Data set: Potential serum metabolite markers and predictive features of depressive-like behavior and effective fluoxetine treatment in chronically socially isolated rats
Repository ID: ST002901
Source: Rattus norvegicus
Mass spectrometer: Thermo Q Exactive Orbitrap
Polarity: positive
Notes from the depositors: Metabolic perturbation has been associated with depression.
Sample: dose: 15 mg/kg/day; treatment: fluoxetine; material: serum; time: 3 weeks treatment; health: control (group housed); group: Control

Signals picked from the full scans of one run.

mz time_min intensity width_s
244.092 13.06 3.9e4 17
130.159 13.12 5.4e5 30
60.056 13.12 5.0e5 93
60.045 13.12 2.1e5 17
218.113 13.12 1.5e5 13
215.102 13.12 8.4e4 17
279.056 13.12 8.0e4 13
220.081 13.12 8.0e4 26
100.072 13.12 3.3e4 47
95.057 13.12 2.1e4 23
254.093 13.12 1.9e4 17
123.085 13.18 1.3e6 96
114.066 13.18 6.9e5 30
133.061 13.18 2.6e5 13
158.964 13.18 9.7e4 64
83.052 13.18 7.9e4 20
191.040 13.18 2.9e4 27
165.010 13.18 2.6e4 140
174.082 13.18 2.4e4 33
167.081 13.18 2.2e4 60
212.095 13.18 2.0e4 30
152.070 13.23 4.4e5 27
295.095 13.23 3.5e5 13
243.095 13.23 5.1e4 26
80.948 13.23 5.0e4 47
81.042 13.23 4.9e4 74
241.029 13.23 4.8e4 30
270.977 13.23 4.6e4 54
647.816 13.23 4.4e4 17
260.123 13.23 2.7e4 17
406.328 13.23 2.2e4 40
169.097 13.28 6.1e5 27
60.045 13.28 2.0e5 13
134.060 13.28 8.2e4 37
338.155 13.28 7.5e4 23
151.086 13.28 6.1e4 37
207.097 13.28 5.0e4 13
181.008 13.28 2.7e4 37
137.998 13.28 2.3e4 47
105.953 13.28 2.0e4 17
144.982 13.34 1.4e6 33
277.046 13.34 4.5e5 13
184.144 13.34 2.0e5 13
299.028 13.34 1.9e5 13
124.076 13.34 5.1e4 186
167.998 13.34 4.3e4 37
103.955 13.34 4.1e4 126
182.009 13.34 2.4e4 27
171.113 13.34 2.1e4 13
241.048 13.40 2.4e5 10
224.112 13.40 2.2e5 44
206.102 13.40 1.2e5 40
126.022 13.40 1.2e5 20
582.292 13.45 1.2e6 20
668.334 13.45 9.5e5 17
698.340 13.45 3.2e5 14
238.154 13.45 3.0e5 17
288.191 13.45 2.1e5 20
246.094 13.45 2.1e5 33
262.103 13.45 1.9e5 10
243.145 13.45 1.8e5 20
302.134 13.45 7.9e4 14
149.056 13.45 6.8e4 10
254.149 13.45 6.3e4 20
266.159 13.51 2.8e5 14
128.082 13.51 2.0e4 57
82.945 13.51 1.9e4 40
76.039 13.57 4.1e5 34
141.113 13.57 4.0e5 24
227.138 13.57 2.8e5 10
289.211 13.57 2.7e5 10
643.806 13.57 2.5e5 14
70.367 13.57 1.9e5 10
124.089 13.57 1.5e5 44
163.071 13.57 9.6e4 10
250.177 13.57 6.3e4 70
219.097 13.57 5.5e4 51
672.195 13.57 4.2e4 17
811.602 13.57 3.3e4 40
238.083 13.57 2.7e4 20
545.342 13.57 2.5e4 50
413.265 13.57 2.4e4 20
221.092 13.57 2.3e4 54
806.566 13.57 1.9e4 27
144.982 13.62 1.2e6 31
474.255 13.62 8.2e4 17
309.129 13.62 6.0e4 17
152.995 13.62 3.2e4 27
727.351 13.62 3.2e4 14
113.963 13.62 2.9e4 84
780.549 13.62 2.5e4 44
381.260 13.62 2.1e4 17
777.374 13.68 1.1e6 14
870.406 13.68 7.7e4 17
788.364 13.68 7.2e4 14
274.175 13.68 6.4e4 14
246.108 13.68 5.8e4 17
189.073 13.68 4.3e4 83
213.983 13.68 2.9e4 30
111.984 13.68 2.7e4 34
242.075 13.68 2.5e4 87
222.068 13.68 2.3e4 50
156.077 13.68 1.9e4 47
189.087 13.68 1.9e4 37
135.003 13.74 1.3e5 54
227.175 13.74 1.0e5 14
305.124 13.74 9.3e4 37
83.052 13.74 9.1e4 24
109.076 13.74 7.0e4 17
393.296 13.74 4.9e4 60
72.044 13.74 2.2e4 123
180.102 13.74 2.0e4 27
64.016 13.79 1.4e6 31
182.092 13.79 5.7e5 17
238.089 13.79 7.2e4 110
191.103 13.79 5.5e4 13
227.083 13.79 3.7e4 139
84.057 13.91 6.7e5 47
224.011 13.91 4.2e5 44
187.144 13.91 3.2e5 13
110.020 13.91 3.2e5 13
195.993 13.91 8.3e4 23
226.012 13.91 8.2e4 47
328.320 13.91 6.0e4 242
238.027 13.91 5.2e4 27
196.004 13.91 4.8e4 34
195.005 13.91 4.3e4 80
200.996 13.91 3.8e4 84
365.068 13.91 2.5e4 20
296.065 13.96 1.4e6 17
794.295 13.96 8.3e5 14
124.999 13.96 5.9e5 17
259.107 13.96 5.3e5 17
64.526 13.96 4.8e5 17
605.181 13.96 3.6e5 17
358.112 13.96 3.4e5 14
553.167 13.96 2.9e5 14
408.643 13.96 2.4e5 14
140.010 13.96 2.3e5 17
358.034 13.96 1.7e5 17
98.984 13.96 1.5e5 13
83.065 13.96 1.5e5 20
83.069 13.96 1.1e5 17
571.186 13.96 9.5e4 10
443.587 13.96 9.4e4 17
70.022 13.96 8.0e4 17
83.080 13.96 6.7e4 27
443.604 13.96 5.6e4 17
281.088 13.96 5.1e4 14
416.066 13.96 5.0e4 20
101.071 13.96 4.7e4 57
266.185 13.96 3.6e4 14
83.076 13.96 3.5e4 37
92.037 13.96 2.9e4 252
138.066 13.96 2.4e4 40
105.044 13.96 2.3e4 53
64.016 14.02 1.6e6 33
221.110 14.02 1.4e6 244
221.018 14.02 8.7e5 17
348.078 14.02 4.1e5 20
166.026 14.02 3.1e5 13
213.159 14.02 2.6e5 13
168.039 14.02 1.4e5 875
317.158 14.02 1.3e5 20
185.128 14.02 1.1e5 17
326.084 14.02 1.0e5 17
155.118 14.02 8.9e4 205
238.086 14.02 8.6e4 169
284.106 14.02 7.7e4 17
442.636 14.02 7.7e4 13
208.060 14.02 7.2e4 288
380.015 14.02 5.5e4 17
156.138 14.02 4.6e4 112
163.031 14.02 4.2e4 126
787.600 14.02 3.8e4 117
152.995 14.02 3.0e4 33
202.122 14.02 2.9e4 27
520.507 14.02 2.9e4 212
71.013 14.02 2.9e4 120
154.086 14.02 2.8e4 80
172.096 14.02 2.4e4 110
108.057 14.02 2.4e4 70
673.168 14.02 2.3e4 14
808.581 14.02 2.3e4 54
105.042 14.07 1.3e6 63
144.982 14.07 9.2e5 13
84.081 14.07 7.8e5 84
114.066 14.07 7.0e5 61
141.113 14.07 3.9e5 27
104.070 14.07 3.8e5 102
70.065 14.07 3.0e5 50
60.045 14.07 2.7e5 30
209.054 14.07 1.6e5 287
124.089 14.07 1.6e5 33
173.128 14.07 9.5e4 27
240.106 14.07 9.2e4 107
157.060 14.07 7.9e4 100
234.108 14.07 7.4e4 23
238.109 14.07 5.5e4 152
392.105 14.07 5.5e4 17
